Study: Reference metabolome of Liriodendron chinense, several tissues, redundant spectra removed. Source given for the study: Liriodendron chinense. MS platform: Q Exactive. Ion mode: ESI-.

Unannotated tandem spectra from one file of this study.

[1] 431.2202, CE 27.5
m/z;intensidad (%)
78.958;52
96.968;7
152.995;100
171.006;5
431.220;5

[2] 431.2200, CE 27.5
m/z;intensidad (%)
78.958;72
96.968;6
152.995;100
431.220;9

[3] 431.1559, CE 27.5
m/z;intensidad (%)
59.013;100
71.013;15
87.007;4
89.023;8
101.023;7
113.023;6
161.045;5
179.034;4
194.058;5
209.082;15
431.154;6

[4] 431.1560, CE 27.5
m/z;intensidad (%)
59.013;100
71.013;23
73.028;13
83.013;5
85.028;4
89.023;17
101.023;21
113.023;7
119.034;9
149.060;5
161.045;9
167.034;4
329.125;9
389.219;6

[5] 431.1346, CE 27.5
m/z;intensidad (%)
59.012;34
71.013;17
85.028;16
87.007;5
89.023;15
93.033;10
101.023;9
113.023;7
119.034;7
161.045;6
173.045;7
191.055;100
192.059;4
213.092;7
257.082;29
431.135;20

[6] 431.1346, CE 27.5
m/z;intensidad (%)
59.012;34
71.013;17
85.028;16
87.007;5
89.023;15
93.033;10
101.023;9
113.023;7
119.034;7
161.045;6
173.045;7
191.055;100
192.059;4
213.092;7
257.082;29
431.135;20

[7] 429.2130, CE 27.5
m/z;intensidad (%)
59.012;100
71.013;25
73.028;9
85.028;10
89.023;9
101.023;17
113.023;11
119.034;4
161.045;13
163.112;10
189.128;10
207.139;33
387.202;11

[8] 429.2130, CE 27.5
m/z;intensidad (%)
59.013;100
71.013;29
73.028;10
83.013;6
85.028;16
99.007;5
101.023;23
113.023;14
161.045;10
343.212;26
429.213;27

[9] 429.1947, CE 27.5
m/z;intensidad (%)
99.925;5
115.920;100
116.920;6
116.927;6
172.954;6

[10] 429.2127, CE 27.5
m/z;intensidad (%)
59.012;100
71.013;24
73.028;8
85.028;9
89.023;8
101.023;16
113.023;8
161.045;11
163.112;8
189.128;9
207.139;25
223.134;5
267.124;6
387.203;9

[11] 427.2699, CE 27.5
m/z;intensidad (%)
59.012;100
293.212;7

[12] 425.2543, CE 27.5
m/z;intensidad (%)
59.012;100
291.196;5
309.207;6

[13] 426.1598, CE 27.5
m/z;intensidad (%)
59.013;20
120.011;100
134.037;5
294.107;5

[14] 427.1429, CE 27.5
m/z;intensidad (%)
120.995;100

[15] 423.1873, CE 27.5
m/z;intensidad (%)
59.013;100
71.012;11
97.065;5
159.065;9
173.081;4
313.129;6
331.139;6

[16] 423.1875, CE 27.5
m/z;intensidad (%)
59.013;100
71.013;14
101.023;5
159.065;6
313.129;9
331.140;6

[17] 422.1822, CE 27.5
m/z;intensidad (%)
59.012;100
302.139;5

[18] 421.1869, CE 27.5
m/z;intensidad (%)
123.044;7
151.039;19
179.034;100
180.038;5
194.058;71
195.061;4
209.081;73
210.085;5

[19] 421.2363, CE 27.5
m/z;intensidad (%)
59.012;88
96.959;18
120.840;16
121.028;100
122.032;40
172.958;16
179.034;54
194.058;36
209.081;25
353.876;17
377.892;16

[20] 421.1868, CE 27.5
m/z;intensidad (%)
123.044;5
151.039;17
179.034;100
180.037;5
181.050;5
194.058;85
195.061;5
209.081;88
210.085;6

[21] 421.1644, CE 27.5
m/z;intensidad (%)
59.013;21
70.029;8
71.013;8
71.049;11
87.055;5
89.023;4
99.044;5
101.023;7
130.032;7
143.070;5
146.081;70
203.092;5
217.119;14
277.123;100
278.126;8

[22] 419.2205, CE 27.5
m/z;intensidad (%)
59.012;100
79.956;27
83.980;22
89.023;28
97.891;23
240.817;28
294.218;25
345.208;47

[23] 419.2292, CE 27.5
m/z;intensidad (%)
59.013;100

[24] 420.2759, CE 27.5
m/z;intensidad (%)
121.029;100
420.276;50

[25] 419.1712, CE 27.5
m/z;intensidad (%)
97.028;5
110.000;7
125.023;6
125.995;8
137.023;22
137.995;11
149.024;5
153.018;85
153.990;4
154.021;4
155.034;5
168.042;100
169.045;5
177.018;34
178.026;21
181.050;40
192.042;43
193.050;10
196.073;28
207.066;66
208.069;5
211.097;19
419.171;56

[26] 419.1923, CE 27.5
m/z;intensidad (%)
59.013;100
150.031;4
165.055;5
223.061;4

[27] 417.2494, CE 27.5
m/z;intensidad (%)
59.013;100
71.013;5

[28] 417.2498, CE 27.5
m/z;intensidad (%)
59.013;100
71.013;7
101.023;4

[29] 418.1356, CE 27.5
m/z;intensidad (%)
59.012;20
61.987;100
128.034;9
171.102;5
178.998;4
191.055;4
291.087;5
343.249;17
344.252;22
400.112;5

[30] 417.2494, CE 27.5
m/z;intensidad (%)
59.013;100
71.013;5
101.023;4
375.238;8

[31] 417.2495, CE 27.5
m/z;intensidad (%)
59.013;100
71.012;4

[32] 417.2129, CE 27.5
m/z;intensidad (%)
59.012;100

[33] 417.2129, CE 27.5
m/z;intensidad (%)
59.013;100
153.018;11
161.023;4
168.042;11
177.018;6
179.034;8
192.042;8
194.058;7
207.065;14
209.081;9

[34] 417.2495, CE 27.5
m/z;intensidad (%)
59.013;100
71.012;4

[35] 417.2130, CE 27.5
m/z;intensidad (%)
59.013;100

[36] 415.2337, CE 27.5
m/z;intensidad (%)
59.012;100
71.013;21
73.028;11
85.028;6
89.023;13
99.044;4
101.023;14
113.023;9
119.034;5
283.155;5

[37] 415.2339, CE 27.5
m/z;intensidad (%)
59.012;100
71.013;11
89.023;8
101.023;6
113.023;5
161.045;4
373.223;8

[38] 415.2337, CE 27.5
m/z;intensidad (%)
59.013;100
71.013;5
73.028;5
101.023;4
161.045;5
373.223;11

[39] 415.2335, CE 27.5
m/z;intensidad (%)
59.013;100
71.013;10
73.028;6
89.023;6
101.023;7
161.045;5
373.223;13

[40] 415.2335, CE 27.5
m/z;intensidad (%)
59.013;100
71.013;10
73.028;6
89.023;6
101.023;7
161.045;5
373.223;13

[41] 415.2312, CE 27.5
m/z;intensidad (%)
74.990;7
77.005;75
337.217;100
338.221;14
415.231;13

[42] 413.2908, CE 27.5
m/z;intensidad (%)
59.012;100

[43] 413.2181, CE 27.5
m/z;intensidad (%)
59.013;100
69.987;14

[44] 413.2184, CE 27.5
m/z;intensidad (%)
59.013;100
71.013;4

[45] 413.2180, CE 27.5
m/z;intensidad (%)
59.013;100
71.013;8
85.028;4
101.023;6
113.023;4
371.207;8

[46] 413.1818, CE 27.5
m/z;intensidad (%)
59.012;100
71.012;5
101.023;4

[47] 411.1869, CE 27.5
m/z;intensidad (%)
55.018;5
57.033;6
59.013;69
71.013;94
72.992;6
73.028;40
83.012;16
85.028;42
87.008;6
89.023;34
95.013;5
99.008;18
101.023;84
113.023;35
119.034;12
125.023;5
131.034;6
135.044;5
161.045;31
187.076;10
191.055;9
202.063;13
207.030;8
231.102;34
233.067;5
279.145;100
280.148;7
411.188;84

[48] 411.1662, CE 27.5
m/z;intensidad (%)
59.013;100
71.013;40
73.028;6
85.028;5
89.023;63
101.023;34
113.024;14
119.034;41
123.044;11
134.036;68
143.034;4
151.039;50
161.045;5
179.056;25
313.092;5
411.166;5

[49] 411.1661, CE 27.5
m/z;intensidad (%)
59.013;100
71.013;45
72.992;5
85.028;5
89.023;72
101.023;40
102.985;4
113.023;14
119.034;54
123.044;8
134.036;92
143.034;6
150.032;4
151.039;55
161.045;6
179.055;40
231.102;8
313.093;8
411.166;15

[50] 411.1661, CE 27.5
m/z;intensidad (%)
58.005;4
59.013;100
71.013;43
72.992;5
85.028;5
89.023;44
101.023;41
113.023;8
119.034;29
123.044;7
134.036;16
148.052;4
151.039;29
179.055;9
203.107;30
231.102;22
383.171;4
411.166;84

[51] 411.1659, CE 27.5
m/z;intensidad (%)
59.013;100
69.992;4
71.013;41
85.028;4
89.023;62
101.023;34
113.023;11
119.034;54
123.044;11
134.036;75
143.033;5
151.039;62
161.044;5
179.055;29
231.102;6
313.093;8
411.166;7
